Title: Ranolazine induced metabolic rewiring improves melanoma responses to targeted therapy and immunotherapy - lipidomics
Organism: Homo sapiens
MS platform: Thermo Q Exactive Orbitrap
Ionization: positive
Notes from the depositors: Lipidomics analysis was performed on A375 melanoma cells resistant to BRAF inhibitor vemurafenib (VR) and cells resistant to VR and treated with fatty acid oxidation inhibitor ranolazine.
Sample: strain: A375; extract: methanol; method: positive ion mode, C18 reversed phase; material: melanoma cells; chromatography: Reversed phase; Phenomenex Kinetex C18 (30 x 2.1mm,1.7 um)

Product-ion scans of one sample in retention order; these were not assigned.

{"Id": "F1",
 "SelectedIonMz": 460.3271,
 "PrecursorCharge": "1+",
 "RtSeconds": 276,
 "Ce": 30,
 "mz_values": [72.040,88.113,124.904,282.971,282.999,322.711,328.843,338.741,396.291],
 "intensity_values": [17,100,19,24,22,21,17,23,21]}

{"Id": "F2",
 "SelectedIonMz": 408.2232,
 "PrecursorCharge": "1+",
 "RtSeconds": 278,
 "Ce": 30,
 "mz_values": [65.014,88.113,89.060,92.105,109.994,158.180,295.276,382.824],
 "intensity_values": [47,76,50,100,55,50,55,56]}

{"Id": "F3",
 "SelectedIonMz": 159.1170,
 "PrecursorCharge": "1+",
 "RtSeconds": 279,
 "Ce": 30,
 "mz_values": [68.949,92.103,98.985,99.044,99.081,118.123,123.081,144.094,156.808,159.117],
 "intensity_values": [11,18,24,23,26,40,10,14,10,100]}

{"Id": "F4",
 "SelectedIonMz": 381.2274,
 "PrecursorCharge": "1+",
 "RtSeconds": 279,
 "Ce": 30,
 "mz_values": [53.452,54.301,54.499,84.948,97.065,115.701,204.117],
 "intensity_values": [67,64,63,67,100,81,78]}

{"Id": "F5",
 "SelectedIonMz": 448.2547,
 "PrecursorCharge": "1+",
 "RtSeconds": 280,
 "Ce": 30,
 "mz_values": [88.113,92.106,111.082,113.095,135.080],
 "intensity_values": [100,36,38,31,41]}

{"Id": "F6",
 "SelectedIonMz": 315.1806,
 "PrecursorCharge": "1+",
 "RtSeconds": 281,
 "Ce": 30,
 "mz_values": [81.968,88.018,88.113,92.101,92.108,152.826,202.145,227.132,285.753],
 "intensity_values": [26,25,53,100,52,31,29,29,35]}

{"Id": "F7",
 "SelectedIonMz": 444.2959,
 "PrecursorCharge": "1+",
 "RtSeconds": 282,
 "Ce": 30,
 "mz_values": [52.372,52.760,57.342,58.309,63.766,88.082,88.113,166.956,396.506],
 "intensity_values": [15,16,15,15,15,16,100,17,18]}

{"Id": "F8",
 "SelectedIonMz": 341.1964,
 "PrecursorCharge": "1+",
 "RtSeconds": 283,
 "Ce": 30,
 "mz_values": [65.895,69.071,72.029,81.070,83.020,92.105,95.086,97.066,173.096,299.258],
 "intensity_values": [44,50,51,58,45,65,62,68,100,44]}

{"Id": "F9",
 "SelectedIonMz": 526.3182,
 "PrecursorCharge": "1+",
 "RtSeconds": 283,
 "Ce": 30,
 "mz_values": [76.076,88.113,92.103,102.129,103.979,135.081,151.189,209.117,430.991,484.687],
 "intensity_values": [32,84,67,52,32,71,32,100,34,35]}

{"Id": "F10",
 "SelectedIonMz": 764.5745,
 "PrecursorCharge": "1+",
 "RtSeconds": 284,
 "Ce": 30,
 "mz_values": [60.082,102.128,163.945,169.791],
 "intensity_values": [9,100,8,10]}

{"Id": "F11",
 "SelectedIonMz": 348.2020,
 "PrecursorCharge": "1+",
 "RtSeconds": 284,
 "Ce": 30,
 "mz_values": [92.104,109.065,169.086,191.162,225.035,246.790],
 "intensity_values": [54,51,100,43,46,43]}

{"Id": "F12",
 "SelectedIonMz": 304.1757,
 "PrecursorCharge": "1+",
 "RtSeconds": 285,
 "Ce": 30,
 "mz_values": [63.083,92.104,118.950,223.823],
 "intensity_values": [80,91,96,100]}

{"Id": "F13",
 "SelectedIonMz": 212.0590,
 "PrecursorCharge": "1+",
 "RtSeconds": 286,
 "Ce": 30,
 "mz_values": [100.076,195.056,212.059],
 "intensity_values": [19,14,100]}

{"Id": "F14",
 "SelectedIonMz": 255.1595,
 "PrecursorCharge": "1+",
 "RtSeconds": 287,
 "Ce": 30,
 "mz_values": [51.497,57.112,58.655,69.830,74.143,77.559,87.979,123.260],
 "intensity_values": [76,90,100,87,89,96,85,83]}

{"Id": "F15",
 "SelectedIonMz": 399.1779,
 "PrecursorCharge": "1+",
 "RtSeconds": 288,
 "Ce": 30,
 "mz_values": [69.071,128.022,139.007,156.995,282.982,399.176],
 "intensity_values": [34,32,30,33,48,100]}

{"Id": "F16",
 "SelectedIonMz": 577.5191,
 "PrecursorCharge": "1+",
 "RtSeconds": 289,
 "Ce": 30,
 "mz_values": [76.701,96.494,130.841,154.135],
 "intensity_values": [87,100,98,97]}

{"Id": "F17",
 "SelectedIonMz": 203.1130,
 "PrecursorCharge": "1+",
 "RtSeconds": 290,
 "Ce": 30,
 "mz_values": [90.969,101.009,119.019,137.030,167.106],
 "intensity_values": [14,26,100,31,18]}

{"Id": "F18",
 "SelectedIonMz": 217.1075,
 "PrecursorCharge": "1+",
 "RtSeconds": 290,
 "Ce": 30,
 "mz_values": [111.045,114.091,147.943,155.071,173.081,175.073,217.105],
 "intensity_values": [68,22,18,82,100,18,93]}

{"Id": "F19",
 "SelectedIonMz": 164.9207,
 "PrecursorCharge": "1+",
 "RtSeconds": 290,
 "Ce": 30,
 "mz_values": [92.103,103.886,105.070,109.101,119.086,123.081,137.096,147.081,147.116,164.921],
 "intensity_values": [26,18,22,33,25,71,37,28,29,100]}

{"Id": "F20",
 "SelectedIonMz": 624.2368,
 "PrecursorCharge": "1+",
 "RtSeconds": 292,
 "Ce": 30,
 "mz_values": [50.900,50.912,92.127,169.061,190.948,239.094,254.979,255.784,408.137,541.654],
 "intensity_values": [44,41,48,57,57,100,59,57,56,60]}

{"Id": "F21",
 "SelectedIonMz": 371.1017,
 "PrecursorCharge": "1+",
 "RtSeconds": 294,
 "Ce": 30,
 "mz_values": [59.061,73.048,92.102,129.055,285.009,333.019],
 "intensity_values": [82,100,100,56,75,63]}

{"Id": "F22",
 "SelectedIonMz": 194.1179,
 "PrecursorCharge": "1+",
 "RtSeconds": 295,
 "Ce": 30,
 "mz_values": [135.044,176.107,185.231,194.117],
 "intensity_values": [23,14,11,100]}

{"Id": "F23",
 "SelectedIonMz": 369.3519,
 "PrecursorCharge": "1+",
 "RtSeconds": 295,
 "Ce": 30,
 "mz_values": [50.337,92.102,94.211,95.662,127.601,147.297,218.792,246.388,314.048],
 "intensity_values": [71,100,85,77,91,82,79,88,92]}

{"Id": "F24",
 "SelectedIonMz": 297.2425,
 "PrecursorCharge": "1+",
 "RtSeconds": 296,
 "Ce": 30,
 "mz_values": [81.920,109.066,233.221,239.855],
 "intensity_values": [91,85,100,89]}

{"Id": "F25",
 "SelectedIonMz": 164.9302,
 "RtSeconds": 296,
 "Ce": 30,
 "mz_values": [62.983,95.086,109.102,119.086,123.044,123.081,137.096,147.081,164.931],
 "intensity_values": [28,39,19,34,17,54,15,22,100]}

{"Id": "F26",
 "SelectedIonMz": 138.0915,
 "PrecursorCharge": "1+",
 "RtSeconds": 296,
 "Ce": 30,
 "mz_values": [96.081,138.092],
 "intensity_values": [1,100]}

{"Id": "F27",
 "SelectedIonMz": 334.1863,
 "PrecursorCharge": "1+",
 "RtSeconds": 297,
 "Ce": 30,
 "mz_values": [54.326,56.613,61.804,67.303,92.101,92.194,125.424,130.800,149.046,269.583],
 "intensity_values": [49,40,42,44,100,58,53,49,55,66]}

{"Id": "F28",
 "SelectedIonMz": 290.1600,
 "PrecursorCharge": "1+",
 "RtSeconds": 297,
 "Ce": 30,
 "mz_values": [60.946,70.081,119.031,126.958],
 "intensity_values": [85,87,100,81]}

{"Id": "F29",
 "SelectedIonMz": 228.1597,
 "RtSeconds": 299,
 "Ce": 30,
 "mz_values": [50.582,51.465,60.225,69.432,106.804,202.392,210.149,228.159],
 "intensity_values": [34,27,27,30,36,38,51,100]}
